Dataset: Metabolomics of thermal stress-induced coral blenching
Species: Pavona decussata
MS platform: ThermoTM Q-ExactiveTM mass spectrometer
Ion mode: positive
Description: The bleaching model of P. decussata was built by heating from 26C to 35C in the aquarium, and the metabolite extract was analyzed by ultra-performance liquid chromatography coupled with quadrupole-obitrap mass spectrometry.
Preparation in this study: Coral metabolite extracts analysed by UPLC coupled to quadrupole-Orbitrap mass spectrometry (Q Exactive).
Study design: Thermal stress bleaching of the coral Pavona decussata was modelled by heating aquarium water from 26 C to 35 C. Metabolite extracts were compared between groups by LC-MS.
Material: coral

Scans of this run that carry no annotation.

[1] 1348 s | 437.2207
mz,intensity
260.1514,37
317.1789,999
318.1820,93
335.1894,674
336.1931,65
358.2038,29
377.2010,45
391.2153,224
392.2168,26

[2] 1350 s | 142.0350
mz,intensity
55.9350,38
56.9429,233
72.9376,515
84.9601,127
90.9481,302
100.0247,110
105.0035,103
108.9585,85
113.0192,55
113.9639,999
118.0350,59
128.0193,228
131.9743,679
136.9532,32

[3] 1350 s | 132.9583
mz,intensity
56.9428,51
68.9826,125
72.9375,83
86.9930,331
90.9480,125
91.0243,79
101.0085,38
104.9635,79
105.0034,999
106.0041,42
109.0347,39
119.0190,692
122.9739,65
123.0138,313

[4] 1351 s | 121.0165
mz,intensity
56.9653,53
60.9583,155
84.9601,231
88.9530,999
88.9907,89
93.0701,105
97.0077,71
102.9706,91
104.9482,46
106.0040,194
106.9635,275
107.0012,514
111.0235,122
121.0169,155

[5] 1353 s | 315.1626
mz,intensity
56.9654,10
315.1627,999

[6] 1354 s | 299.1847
mz,intensity
185.0285,9
199.0805,6
235.1183,15
299.1849,999

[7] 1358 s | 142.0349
mz,intensity
55.9350,45
56.9428,236
72.9376,542
84.9601,158
90.9480,316
100.0246,93
102.9705,44
105.0035,110
108.9584,102
113.0191,43
113.9639,999
118.0350,61
128.0193,212
131.9742,671

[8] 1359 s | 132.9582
mz,intensity
56.9428,39
68.9827,101
72.9376,74
86.9931,273
90.9481,126
91.0244,67
104.9636,80
105.0035,999
106.0041,38
108.9585,48
109.0348,40
119.0191,627
122.9741,59
123.0139,336

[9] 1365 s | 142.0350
mz,intensity
55.9351,33
56.9428,216
72.9376,487
84.9601,125
90.9480,289
100.0246,110
102.9706,33
105.0035,98
108.9585,78
113.0191,45
113.9638,999
118.0351,55
128.0193,197
131.9742,608

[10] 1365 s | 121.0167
mz,intensity
60.9582,170
84.9601,236
87.9939,41
88.9530,999
88.9909,100
93.0702,101
97.0079,77
102.9707,51
104.9483,60
106.0045,216
106.9634,320
107.0012,420
111.0232,88
121.0166,122

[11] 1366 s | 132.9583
mz,intensity
64.9663,41
68.9826,128
72.9376,69
86.9930,325
90.9480,136
91.0243,72
101.0086,45
104.9635,89
105.0035,999
106.0041,44
108.9583,47
119.0190,657
122.9740,55
123.0139,317

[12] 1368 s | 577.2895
mz,intensity
158.9963,353
177.0071,357
199.0276,163
219.0178,131
275.0432,227
293.0541,790
311.0647,154
313.2046,191
331.2152,217
355.2155,263
373.2247,108
475.2571,113
531.2838,999
532.2880,135

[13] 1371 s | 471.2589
mz,intensity
161.0294,239
351.2167,999
352.2192,159
369.2274,710
370.2304,122
387.2371,43
425.2538,72
471.2584,25

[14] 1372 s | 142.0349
mz,intensity
55.9350,36
56.9429,224
72.9376,510
84.9601,119
90.9480,300
100.0246,106
102.9705,37
105.0036,106
108.9585,90
113.0190,53
113.9639,999
118.0351,56
128.0193,206
131.9742,695

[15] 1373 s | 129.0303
mz,intensity
55.0549,46
69.0704,110
72.9377,27
83.0859,42
88.9529,49
99.0035,42
105.0038,50
113.0191,323
113.9640,34
115.0147,999
116.9719,54
118.9675,32
127.0346,264
129.0301,38

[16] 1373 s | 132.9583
mz,intensity
56.9428,40
68.9827,117
72.9376,72
86.9931,308
90.9480,120
91.0244,72
101.0085,36
104.9636,72
105.0035,999
108.9586,42
109.0348,45
119.0191,680
122.9740,58
123.0139,325

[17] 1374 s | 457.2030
mz,intensity
55.9350,38
72.9377,47
90.9481,60
95.0861,41
149.0050,43
164.9994,58
192.9952,44
213.0198,45
225.0202,41
379.1345,46
381.1490,77
383.1668,999
384.1705,136
457.2018,116

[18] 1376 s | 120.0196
mz,intensity
60.9582,59
68.9827,66
84.9600,97
86.9562,66
86.9930,193
87.9939,98
88.9530,393
91.0546,279
92.0579,77
105.0035,999
106.0042,308
106.9634,112
107.0011,132
120.0204,61

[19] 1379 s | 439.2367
mz,intensity
83.0858,20
89.0600,42
133.0860,26
239.1483,23
266.2845,49
284.2944,28
319.1944,492
320.1984,41
337.2049,999
338.2082,101
355.2152,54
360.2206,27
393.2306,205
394.2341,30

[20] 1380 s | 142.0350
mz,intensity
56.9428,233
72.9376,522
84.9601,135
86.9930,31
90.9480,294
100.0246,121
102.9706,34
105.0036,100
108.9586,72
113.0191,51
113.9639,999
118.0350,67
128.0193,214
131.9743,664

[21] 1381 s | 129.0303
mz,intensity
55.0549,47
69.0704,128
73.0652,28
83.0861,49
88.9531,41
99.0035,38
105.0035,58
113.0191,305
113.9640,47
115.0148,999
116.9720,56
118.9673,33
127.0347,251
129.0303,48

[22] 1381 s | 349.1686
mz,intensity
56.9653,9
65.0308,44
71.0859,9
81.0703,9
84.9601,376
95.0859,10
102.9705,80
120.9811,25
123.0807,15
179.1430,118
289.1492,9
293.2112,45
331.2639,25
349.1685,999

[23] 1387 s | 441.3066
mz,intensity
84.0812,64
155.0101,85
266.2841,703
267.2874,611
268.2907,999
269.2938,98
284.2946,272
285.2979,250
286.3011,550
287.3047,67
366.2666,129
422.2932,423
423.2950,126
441.3054,236

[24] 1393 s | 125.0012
mz,intensity
56.9654,103
58.0419,47
79.0756,54
84.9601,999
91.0571,41
96.8967,45
102.9706,201
111.0234,69
120.9809,178

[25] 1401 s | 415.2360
mz,intensity
131.0016,25
149.0122,46
177.0070,24
240.0993,21
295.1936,196
313.2047,999
314.2079,101
331.2153,999
332.2186,104
349.2258,30
369.2310,225
370.2337,21
387.2412,94
415.2362,326

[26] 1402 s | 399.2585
mz,intensity
133.0345,21
143.0191,28
161.0295,999
162.0308,84
179.0400,105
313.2735,43
333.2483,57
399.2590,382

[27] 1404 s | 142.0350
mz,intensity
55.9351,36
56.9429,227
72.9376,510
84.9601,126
90.9481,326
100.0246,111
102.9706,38
105.0036,104
108.9586,82
113.0191,51
113.9639,999
118.0350,58
128.0194,200
131.9743,654

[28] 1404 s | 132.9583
mz,intensity
56.9429,42
68.9827,98
72.9376,74
86.9931,288
90.9481,119
91.0244,69
104.9636,73
105.0036,999
106.0042,40
108.9586,40
109.0350,40
119.0191,637
122.9741,57
123.0140,327

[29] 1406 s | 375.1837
mz,intensity
56.9654,9
65.9250,8
69.0704,7
84.9601,317
102.9705,64
120.9810,22
249.1625,7
315.1630,20
329.1785,8
375.1838,999

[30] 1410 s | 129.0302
mz,intensity
55.0548,45
57.0704,20
69.0703,163
73.0651,24
83.0858,48
88.9529,25
99.0036,39
105.0038,36
113.0190,347
115.0147,999
116.9720,43
118.9675,34
127.0345,263
129.0302,46

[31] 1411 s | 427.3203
mz,intensity
57.0705,302
69.0704,385
81.0703,999
83.0858,353
95.0858,437
97.1014,315
123.0441,410
123.1169,404
174.0983,314
177.0911,901
187.0755,346
189.0909,331
409.3092,640
427.3187,973

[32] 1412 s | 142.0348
mz,intensity
55.9350,39
56.9428,206
72.9376,533
84.9601,109
90.9480,357
100.0246,112
105.0035,106
108.9584,104
113.0191,60
113.9638,999
118.0350,64
123.0139,38
128.0193,243
131.9742,720

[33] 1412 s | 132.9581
mz,intensity
56.9429,53
68.9826,116
72.9376,83
86.9930,329
90.9480,121
91.0243,75
101.0086,45
104.9636,84
105.0035,999
108.9585,38
109.0348,46
119.0190,677
122.9740,56
123.0139,327

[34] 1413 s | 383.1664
mz,intensity
69.0703,60
72.9376,68
81.0703,54
90.9481,64
105.0702,65
164.9998,82
213.0367,47
227.0518,69
267.0827,45
351.2181,72
365.3196,46
369.2271,53
381.1515,90
383.1667,999

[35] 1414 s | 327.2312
mz,intensity
71.0858,498
77.0085,999
89.0599,609
95.0190,709
95.0856,542
98.9844,543
313.2030,553

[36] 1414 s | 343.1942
mz,intensity
56.9646,5
211.0642,5
343.1940,999

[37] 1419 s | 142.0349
mz,intensity
56.9428,217
72.9376,473
84.9601,126
90.9480,300
100.0246,106
102.9706,38
105.0035,98
108.9585,85
113.0191,54
113.9639,999
118.0351,62
128.0193,199
131.9743,664
136.9534,35

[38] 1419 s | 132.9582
mz,intensity
56.9428,39
68.9827,84
72.9376,67
86.9931,250
90.9481,130
91.0244,70
101.0086,37
104.9636,76
105.0035,999
108.9585,50
109.0348,39
119.0191,629
122.9740,62
123.0139,336

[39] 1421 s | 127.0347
mz,intensity
56.9654,69
57.9354,54
84.9601,999
85.9634,42
99.0035,134
102.9705,282
105.0035,78
109.1013,50
113.0191,573
113.9637,49
116.9720,86
117.0397,66
120.9809,129
127.0345,220

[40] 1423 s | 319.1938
mz,intensity
55.0688,6
56.9647,10
56.9671,6
67.8948,14
77.9894,5
84.9592,14
93.0698,6
110.9765,8
119.9714,6
126.0067,6
319.1942,999

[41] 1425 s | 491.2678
mz,intensity
104.1072,20
371.2255,999
372.2284,101
389.2355,131
445.2622,124

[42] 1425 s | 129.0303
mz,intensity
55.0548,47
69.0703,114
83.0858,46
88.9529,38
99.0034,36
105.0036,44
113.0190,301
113.9642,30
115.0147,999
116.9720,49
117.9798,27
118.9674,32
127.0345,241
129.0302,42

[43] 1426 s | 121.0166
mz,intensity
60.9582,117
70.9802,52
84.9600,223
88.9529,999
88.9907,74
93.0699,65
97.0075,87
102.9702,67
104.9483,80
106.0041,176
106.9635,300
107.0009,409
111.0236,122
121.0167,122

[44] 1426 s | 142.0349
mz,intensity
55.9350,38
56.9428,238
72.9376,509
84.9600,132
90.9480,276
100.0246,105
102.9705,31
105.0035,100
108.9585,79
113.0191,49
113.9638,999
118.0350,64
128.0192,211
131.9742,639

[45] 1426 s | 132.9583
mz,intensity
56.9428,50
68.9826,127
72.9376,65
86.9931,322
90.9480,127
91.0243,69
101.0086,38
104.9637,74
105.0035,999
106.0040,37
109.0348,44
119.0190,667
122.9739,55
123.0139,325

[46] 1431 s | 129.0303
mz,intensity
55.0549,48
69.0704,94
73.0653,21
83.0859,48
88.9530,33
99.0035,37
105.0033,48
113.0191,297
113.9638,29
115.0148,999
116.9721,43
118.9672,37
127.0346,256
129.0301,38

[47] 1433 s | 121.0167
mz,intensity
60.9582,128
66.9976,56
84.9601,255
88.9530,999
88.9905,100
93.0703,82
97.0079,72
102.9706,80
104.9481,69
106.0043,178
106.9634,341
107.0012,400
111.0234,106
121.0165,108

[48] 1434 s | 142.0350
mz,intensity
55.9350,36
56.9428,238
72.9375,519
84.9600,150
90.9480,306
100.0246,105
102.9703,35
105.0034,106
108.9584,76
113.0190,45
113.9638,999
118.0350,53
128.0192,208
131.9742,656

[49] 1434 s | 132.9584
mz,intensity
56.9428,42
68.9826,125
72.9375,77
86.9930,320
90.9480,129
91.0243,75
101.0085,41
104.9636,76
105.0035,999
108.9584,38
109.0347,43
119.0190,664
122.9740,52
123.0139,323

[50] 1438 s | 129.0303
mz,intensity
55.0550,28
69.0704,75
72.9376,27
83.0859,43
88.9530,42
99.0037,37
105.0035,37
113.0191,308
113.9639,34
115.0148,999
116.9720,47
118.9676,23
127.0347,235
129.0302,39

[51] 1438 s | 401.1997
mz,intensity
56.9655,11
84.9601,250
102.9705,63
120.9808,18
341.1786,24
355.1938,9
369.1734,6
401.1997,999

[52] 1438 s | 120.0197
mz,intensity
60.9582,51
68.9826,89
84.9601,97
86.9559,61
86.9930,184
87.9934,51
88.9530,380
91.0240,56
91.0545,333
105.0035,999
106.0043,329
106.9634,108
107.0010,103
120.0206,87

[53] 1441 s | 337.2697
mz,intensity
56.9654,101
67.0547,24
70.9809,46
79.0546,24
81.0703,22
88.9913,32
91.0545,27
93.0702,20
171.0930,111
178.1007,999
179.1038,47
180.0974,41
187.1060,218
337.2710,92

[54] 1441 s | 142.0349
mz,intensity
56.9428,260
72.9375,532
84.9600,134
90.9480,312
100.0245,112
105.0035,103
108.9584,85
113.0190,63
113.9638,999
118.0350,60
127.0344,41
128.0192,213
131.9742,661
136.9529,40

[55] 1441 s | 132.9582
mz,intensity
56.9428,43
68.9827,118
72.9376,73
86.9931,284
90.9481,125
91.0244,69
101.0086,44
104.9636,84
105.0035,999
108.9585,49
109.0349,42
119.0191,642
122.9740,57
123.0140,329

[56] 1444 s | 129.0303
mz,intensity
55.0549,42
64.9705,55
69.0704,94
83.0859,34
88.9528,31
99.0033,44
105.0033,40
113.0190,313
113.9638,26
115.0147,999
116.9720,50
118.9675,26
127.0345,259
129.0301,45

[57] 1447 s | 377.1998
mz,intensity
56.9653,8
84.9601,295
102.9705,58
120.9811,22
297.2402,10
317.1792,11
377.1996,999

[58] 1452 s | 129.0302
mz,intensity
55.0549,34
69.0703,89
83.0859,36
88.9530,29
99.0034,39
105.0034,37
113.0190,332
113.9638,27
115.0147,999
116.9720,48
118.9676,26
127.0346,250
129.0300,40

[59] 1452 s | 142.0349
mz,intensity
56.9428,213
72.9375,535
84.9600,91
90.9479,310
100.0245,111
105.0035,107
108.9584,106
113.0190,59
113.9638,999
118.0350,73
123.0138,37
127.0345,43
128.0192,232
131.9741,700

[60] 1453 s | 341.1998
mz,intensity
295.1936,184
296.1967,30
313.2047,942
314.2083,124
331.2153,999
332.2188,125

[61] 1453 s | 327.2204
mz,intensity
62.0600,49
84.9598,25
215.0709,24
295.1938,181
296.1962,24
313.2047,999
314.2083,120

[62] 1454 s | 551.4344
mz,intensity
295.1938,172
313.2048,929
314.2084,74
331.2153,999
332.2188,76
349.2265,31

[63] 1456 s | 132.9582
mz,intensity
56.9428,34
68.9826,74
72.9375,65
86.9930,238
90.9480,123
91.0243,66
104.9636,71
105.0034,999
106.0041,36
108.9584,53
109.0347,43
119.0190,619
122.9740,61
123.0138,376

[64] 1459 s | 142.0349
mz,intensity
55.9350,39
56.9428,238
72.9376,536
84.9601,126
90.9480,320
100.0246,120
102.9705,37
105.0035,107
108.9585,86
113.0191,55
113.9638,999
118.0350,71
128.0192,219
131.9742,683

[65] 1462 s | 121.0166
mz,intensity
60.9583,165
65.0122,74
65.0157,465
84.9601,353
88.9529,999
88.9908,98
97.0080,109
102.9704,108
104.9483,72
106.0043,291
106.9633,323
107.0011,598
111.0233,135
121.0164,117

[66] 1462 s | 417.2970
mz,intensity
104.1071,7
385.2711,178
386.2735,20
387.2857,17
389.1836,11
389.2393,7
403.1985,11
404.1997,5
407.1580,5
407.2499,8
417.2971,999

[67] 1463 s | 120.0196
mz,intensity
68.9826,81
84.9600,143
86.9561,56
86.9930,230
87.9562,44
87.9938,74
88.9528,397
91.0545,265
92.0579,56
105.0035,999
106.0041,360
106.9633,123
107.0010,167
120.0200,109

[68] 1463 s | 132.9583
mz,intensity
56.9428,52
68.9826,134
72.9376,71
86.9931,335
90.9480,134
91.0244,66
101.0086,37
104.9636,94
105.0035,999
108.9585,37
109.0349,37
119.0190,655
122.9740,63
123.0139,290

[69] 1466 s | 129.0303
mz,intensity
55.0549,40
69.0704,90
83.0861,44
88.9529,38
99.0035,44
100.0246,25
105.0036,43
113.0191,311
113.9638,30
115.0147,999
116.9718,45
118.9674,24
127.0346,266
129.0299,40

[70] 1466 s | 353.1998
mz,intensity
56.9654,17
57.0703,18
84.9601,688
102.9705,158
120.9809,53
259.1207,37
277.1319,28
321.2100,40
339.2208,122
340.2250,16
353.1997,999

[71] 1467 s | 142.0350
mz,intensity
55.9350,37
56.9428,252
72.9376,522
84.9601,105
90.9480,286
100.0246,110
105.0035,100
108.9585,78
113.0191,58
113.9639,999
118.0350,63
127.0345,37
128.0193,213
131.9742,641

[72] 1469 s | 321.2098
mz,intensity
56.9654,26
71.0859,8
97.9694,8
110.9773,10
165.9170,5
241.2627,6
321.2098,999

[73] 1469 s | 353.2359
mz,intensity
57.0697,31
84.9591,557
102.9706,132
120.9810,36
259.1212,48
277.1321,48
321.2098,280
322.2119,36
324.2456,24
339.2206,999
340.2242,129
342.2544,56
343.2519,47
353.2354,38

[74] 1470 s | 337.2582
mz,intensity
57.0704,41
83.0860,46
97.1016,38
119.0189,57
255.0676,52
271.1007,39
305.2312,245
306.2378,46
308.9008,85
322.9166,37
323.2429,999
324.2453,225
333.1505,117
335.1665,847

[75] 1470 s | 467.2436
mz,intensity
51.9134,17
51.9161,48
65.0761,110
81.0703,16
155.0103,34
294.3153,343
295.3184,76
312.3260,150
313.3292,27
392.2922,32
422.8046,30
448.3189,75
449.3211,23
467.2436,999

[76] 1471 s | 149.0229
mz,intensity
56.9654,24
84.9600,999
102.9704,279
105.9632,23
111.0234,27
120.9808,146
121.0283,45
125.0025,21
138.9913,21
149.0232,353

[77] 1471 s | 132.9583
mz,intensity
56.9428,42
68.9826,107
72.9375,66
86.9930,307
90.9480,124
91.0243,75
101.0085,46
104.9636,74
105.0034,999
108.9585,37
109.0347,40
119.0190,641
122.9739,52
123.0138,302

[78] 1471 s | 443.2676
mz,intensity
57.0704,23
149.0121,31
323.2247,211
324.2297,21
341.2360,999
342.2386,80
359.2464,655
360.2502,53
377.2582,21
397.2621,202
398.2653,20
415.2734,76
443.2676,295

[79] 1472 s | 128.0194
mz,intensity
51.9407,49
69.0703,54
72.9375,61
83.0858,43
84.9598,44
90.9479,67
99.0035,127
100.0246,86
105.0034,103
113.0191,679
113.9639,139
115.0147,999
116.9720,125
128.0192,71

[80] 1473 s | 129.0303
mz,intensity
55.0548,36
69.0704,106
83.0860,43
88.9530,33
99.0035,43
100.0243,24
105.0036,39
113.0190,292
113.9639,23
115.0147,999
116.9718,46
118.9673,27
127.0345,263
129.0300,47

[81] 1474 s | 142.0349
mz,intensity
55.9350,37
56.9428,255
72.9375,501
84.9601,135
86.9930,40
90.9480,284
100.0246,101
105.0035,93
108.9584,80
113.0191,45
113.9638,999
118.0351,62
128.0193,194
131.9742,609

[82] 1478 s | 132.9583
mz,intensity
56.9428,57
68.9826,137
72.9375,76
86.9930,365
90.9480,126
91.0243,67
101.0086,45
104.9636,97
105.0035,999
108.9585,39
109.0348,42
119.0190,671
122.9739,52
123.0139,305

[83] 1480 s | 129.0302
mz,intensity
55.0549,36
69.0704,81
83.0859,39
88.9527,42
99.0033,33
105.0035,48
113.0191,322
113.9637,34
115.0147,999
116.9720,52
117.9798,26
118.9674,32
127.0345,257
129.0303,47

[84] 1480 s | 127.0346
mz,intensity
56.9654,90
57.9355,57
84.9601,999
85.9634,40
99.0035,125
102.9705,263
105.0035,49
109.1016,46
113.0190,509
113.9638,72
116.9721,91
117.0398,57
120.9809,146
127.0345,178

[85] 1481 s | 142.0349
mz,intensity
56.9428,248
72.9375,503
84.9600,164
86.9930,39
90.9480,265
100.0245,96
102.9705,43
105.0034,94
108.9584,71
113.0191,50
113.9638,999
118.0349,58
128.0192,196
131.9742,640

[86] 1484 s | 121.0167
mz,intensity
56.9655,41
60.9582,149
75.9456,52
84.9601,163
88.9530,999
88.9906,102
97.0079,61
102.9707,43
104.9482,66
106.0043,145
106.9635,317
107.0011,424
111.0234,87
121.0165,85

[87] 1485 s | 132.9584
mz,intensity
56.9429,40
68.9827,115
72.9376,64
86.9931,290
90.9481,122
91.0244,72
101.0085,40
104.9637,72
105.0035,999
108.9585,39
109.0348,42
119.0191,636
122.9741,54
123.0140,326

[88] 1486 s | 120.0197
mz,intensity
60.9583,65
68.9827,68
84.9602,138
86.9562,47
86.9931,261
87.9939,63
88.9530,373
91.0241,49
91.0546,286
105.0036,999
106.0043,338
106.9635,140
107.0010,135
120.0198,92

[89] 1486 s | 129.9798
mz,intensity
55.0549,47
57.9355,44
69.0704,119
84.9601,622
88.9530,155
99.0033,43
102.9705,148
106.9634,40
113.0191,300
115.0148,999
116.9721,173
117.9798,61
120.9808,97
127.0346,251

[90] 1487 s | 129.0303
mz,intensity
55.0549,41
69.0704,97
83.0860,43
88.9529,41
99.0036,37
100.0246,23
105.0035,47
113.0191,307
113.9639,29
115.0148,999
116.9719,44
118.9675,23
127.0346,263
129.0301,40

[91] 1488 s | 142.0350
mz,intensity
55.9350,39
56.9428,255
72.9375,524
84.9600,111
86.9931,32
90.9480,275
100.0246,111
105.0035,104
108.9585,73
113.0190,57
113.9638,999
118.0350,65
128.0192,213
131.9742,635
